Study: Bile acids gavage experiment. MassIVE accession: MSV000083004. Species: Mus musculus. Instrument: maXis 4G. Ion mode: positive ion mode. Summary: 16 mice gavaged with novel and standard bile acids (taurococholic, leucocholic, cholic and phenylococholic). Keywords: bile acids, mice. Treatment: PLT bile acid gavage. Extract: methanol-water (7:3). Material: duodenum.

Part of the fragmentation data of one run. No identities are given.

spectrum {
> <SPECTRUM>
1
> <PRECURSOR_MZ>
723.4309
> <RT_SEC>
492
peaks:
184.0750:15.0
313.2708:4.5
373.2104:100.0
374.2122:20.3
391.2769:4.9
394.2889:30.6
395.3005:12.8
}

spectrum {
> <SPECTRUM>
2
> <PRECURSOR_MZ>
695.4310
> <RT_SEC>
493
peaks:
312.2866:4.7
363.2833:17.4
364.2893:10.8
367.1925:100.0
368.1953:18.2
369.2096:4.3
385.2080:4.9
}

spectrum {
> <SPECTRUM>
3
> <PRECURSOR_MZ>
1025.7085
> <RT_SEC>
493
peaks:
367.1473:4.0
367.1942:100.0
368.1961:26.0
697.4777:16.8
698.4755:12.5
}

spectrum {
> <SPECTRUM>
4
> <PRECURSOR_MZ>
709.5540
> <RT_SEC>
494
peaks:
353.2646:100.0
354.2663:27.2
377.2643:18.4
379.2800:81.6
380.2841:16.5
}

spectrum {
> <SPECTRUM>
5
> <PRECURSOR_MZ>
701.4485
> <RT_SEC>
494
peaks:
184.0748:100.0
367.1971:4.0
373.2111:60.2
374.2137:10.0
}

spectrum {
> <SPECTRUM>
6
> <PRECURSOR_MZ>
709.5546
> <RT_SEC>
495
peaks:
353.2637:100.0
354.2678:14.8
379.2793:85.9
380.2841:18.6
}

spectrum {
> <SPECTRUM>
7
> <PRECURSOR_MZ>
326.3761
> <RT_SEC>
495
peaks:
91.0561:8.3
99.0871:8.6
117.0732:13.9
129.0539:6.1
131.0910:17.4
141.0764:6.7
145.0997:6.2
147.1212:7.2
163.1175:6.0
184.2081:21.5
186.2214:82.8
187.2253:16.9
237.1136:8.8
326.3739:100.0
}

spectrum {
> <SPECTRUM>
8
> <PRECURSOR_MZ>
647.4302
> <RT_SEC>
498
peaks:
343.1914:100.0
344.1956:13.4
361.2043:40.4
362.2071:18.6
}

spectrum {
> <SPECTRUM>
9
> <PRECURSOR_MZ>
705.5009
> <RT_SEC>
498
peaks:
184.0748:100.0
185.0778:4.3
349.2106:27.3
350.2118:5.9
353.2644:24.1
379.2797:22.4
}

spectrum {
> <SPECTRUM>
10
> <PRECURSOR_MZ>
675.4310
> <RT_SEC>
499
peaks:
193.0887:4.2
343.1908:10.7
349.2106:100.0
350.2145:23.7
373.2106:35.9
374.2142:7.2
}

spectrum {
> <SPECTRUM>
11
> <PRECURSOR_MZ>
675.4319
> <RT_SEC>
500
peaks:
149.0556:5.9
193.1401:5.7
267.1208:16.7
311.1381:6.4
323.1914:12.1
324.1881:7.0
337.2056:13.4
343.1874:14.3
349.2061:100.0
350.2153:15.9
357.2346:6.0
373.2110:33.2
379.2706:7.4
433.1850:6.3
}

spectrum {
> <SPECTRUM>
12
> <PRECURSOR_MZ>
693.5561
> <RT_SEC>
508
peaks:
295.0979:7.2
325.2057:23.2
333.2463:9.0
335.1604:9.2
335.2230:8.3
335.2584:14.6
337.1640:15.0
337.2688:100.0
339.1645:11.1
339.2817:7.4
355.1897:20.6
356.2058:10.3
379.2781:54.7
380.2813:7.0
}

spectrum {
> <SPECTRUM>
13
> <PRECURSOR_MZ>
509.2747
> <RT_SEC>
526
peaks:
81.0185:3.2
137.0619:3.3
185.8874:3.1
195.1057:3.1
209.0753:3.9
220.9535:3.1
256.2605:5.9
279.1233:3.2
283.2636:5.5
293.1013:3.3
453.2191:19.2
454.2065:4.8
507.3583:4.4
509.2746:100.0
}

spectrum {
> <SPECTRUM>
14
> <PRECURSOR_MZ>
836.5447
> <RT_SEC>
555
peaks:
146.9807:16.2
184.0731:100.0
203.1791:8.4
207.9996:33.4
650.5240:10.1
651.5323:24.5
652.5449:10.3
652.5875:6.6
653.5501:8.4
774.5143:8.5
832.5889:6.9
833.5901:7.6
833.6384:7.5
834.5936:7.4
}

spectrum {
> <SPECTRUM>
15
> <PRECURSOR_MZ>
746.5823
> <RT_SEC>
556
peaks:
125.0020:4.6
133.0867:5.0
184.0764:100.0
185.0808:5.5
208.1379:4.7
270.9810:7.6
279.2722:4.7
335.0497:4.2
424.2827:4.1
474.9390:4.1
603.5363:4.5
605.4973:4.7
605.5526:14.7
606.5548:15.1
}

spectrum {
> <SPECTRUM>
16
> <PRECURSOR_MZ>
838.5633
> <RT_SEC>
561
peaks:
131.0933:6.4
135.0047:8.1
184.0747:100.0
208.0018:17.9
213.1695:7.3
262.0521:6.7
281.9929:5.9
341.3044:11.2
469.3469:5.7
499.3572:7.3
651.5342:25.0
652.5358:13.8
653.5400:24.5
836.5521:7.2
}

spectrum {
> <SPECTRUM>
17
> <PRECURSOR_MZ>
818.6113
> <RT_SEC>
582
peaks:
135.0025:10.1
146.9795:12.2
184.0748:66.7
185.0791:7.3
209.0845:8.4
281.1826:6.8
317.0884:6.4
360.3175:8.1
481.2820:100.0
482.2830:27.0
483.2938:6.8
499.3104:6.6
548.9321:6.3
629.5452:6.3
}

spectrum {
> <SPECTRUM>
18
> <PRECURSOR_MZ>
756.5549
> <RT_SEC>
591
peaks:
125.0026:5.1
133.0939:5.6
146.9853:8.1
184.0744:100.0
209.1219:4.7
281.1856:4.2
295.1491:6.1
304.9694:4.1
551.5060:6.5
573.4805:13.1
624.7831:4.4
756.5538:96.3
}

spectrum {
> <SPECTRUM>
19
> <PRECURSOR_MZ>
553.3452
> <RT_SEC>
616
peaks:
142.9371:21.7
158.9608:12.3
209.0789:7.6
211.0851:7.4
237.1060:10.8
298.3375:7.8
385.1518:11.8
441.2067:33.8
483.2554:7.9
497.2717:100.0
498.2733:25.3
550.6124:76.1
551.3759:8.5
551.6228:57.8
}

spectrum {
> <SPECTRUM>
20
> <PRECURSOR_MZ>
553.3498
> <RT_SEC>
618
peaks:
142.9368:6.2
181.0779:7.5
193.0800:6.0
221.1099:8.3
340.8741:5.7
441.1806:7.9
441.2187:17.4
442.2109:13.6
497.2715:53.4
498.2772:18.6
499.2834:6.6
550.6201:100.0
551.2426:6.4
551.6191:70.8
}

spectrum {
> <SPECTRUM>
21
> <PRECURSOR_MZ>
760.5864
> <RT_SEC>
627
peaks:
146.9871:5.8
158.9674:9.4
184.0728:100.0
185.0820:6.6
199.1025:7.8
216.9235:10.0
226.9518:18.0
319.2128:6.8
336.9292:5.9
352.8994:8.2
362.9269:12.5
420.8907:7.4
573.4229:6.1
698.4292:6.1
}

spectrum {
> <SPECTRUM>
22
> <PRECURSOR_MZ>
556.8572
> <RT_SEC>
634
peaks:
103.0158:21.7
158.9673:41.7
181.0864:23.4
216.9250:57.2
223.0867:23.1
226.9515:100.0
227.1198:24.8
253.1058:33.8
270.9738:20.7
286.0697:21.4
293.1405:29.7
295.1208:23.1
309.1502:20.7
327.1396:22.4
}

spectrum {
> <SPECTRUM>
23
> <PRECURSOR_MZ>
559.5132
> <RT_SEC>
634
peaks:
135.0042:17.5
158.9754:7.6
161.0258:4.4
162.0414:4.3
175.0342:4.2
191.1383:4.1
237.1129:5.5
240.9238:9.1
265.2796:3.6
280.9114:6.0
330.8846:4.5
348.9079:7.3
557.4240:7.9
559.5140:100.0
}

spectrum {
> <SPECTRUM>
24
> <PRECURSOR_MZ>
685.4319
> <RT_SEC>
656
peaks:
135.0055:9.7
175.0331:8.1
181.0838:9.9
209.0869:7.8
239.0922:5.9
251.1347:5.7
267.1165:6.4
294.9283:8.1
301.2156:7.8
317.1291:5.7
342.1364:5.7
347.2354:5.9
555.3964:5.8
685.4352:100.0
}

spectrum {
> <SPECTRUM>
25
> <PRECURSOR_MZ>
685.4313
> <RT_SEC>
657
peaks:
90.9837:6.7
135.0110:7.8
136.0578:4.6
137.0621:5.4
175.0335:4.8
197.0776:5.0
223.1008:5.4
237.1130:7.0
247.1303:6.7
297.1490:4.8
323.1464:5.2
369.1826:5.2
627.5327:6.4
685.4274:100.0
}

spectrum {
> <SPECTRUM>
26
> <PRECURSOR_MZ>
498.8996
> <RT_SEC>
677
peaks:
123.0810:13.5
159.0140:45.7
162.1002:8.3
179.1239:6.1
181.1513:8.9
195.1486:7.6
197.1426:8.7
223.1644:5.7
227.0232:100.0
237.1860:6.1
329.2701:7.4
391.3512:6.6
496.4897:6.6
497.3795:8.6
}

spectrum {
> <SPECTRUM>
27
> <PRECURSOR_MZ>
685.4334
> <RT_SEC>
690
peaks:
123.0763:80.6
139.0748:58.1
159.0100:78.2
209.1375:83.9
227.0133:100.0
235.1612:58.9
237.1157:62.9
251.2279:57.3
269.2080:70.2
293.2575:59.7
295.1938:61.3
347.2771:61.3
427.3350:65.3
617.6674:67.7
}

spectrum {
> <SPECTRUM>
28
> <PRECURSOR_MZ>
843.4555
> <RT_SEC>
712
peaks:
91.0134:13.0
123.0928:9.2
159.0208:36.5
162.0984:6.2
184.1320:5.4
189.0638:5.5
226.9908:5.5
227.0261:100.0
291.2604:5.5
303.2912:6.5
307.2585:7.4
337.2940:6.6
411.3208:7.6
425.4059:6.7
}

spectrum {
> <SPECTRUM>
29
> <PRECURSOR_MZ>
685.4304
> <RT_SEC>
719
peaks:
685.6525:100.0
}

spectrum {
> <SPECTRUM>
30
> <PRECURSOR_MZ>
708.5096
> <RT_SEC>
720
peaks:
439.3380:6.6
495.4189:66.9
496.4297:15.9
551.4996:100.0
552.5026:36.4
553.4941:5.1
607.5814:86.0
608.5826:43.0
609.6000:11.2
663.6641:65.5
664.6599:33.5
665.6754:7.8
}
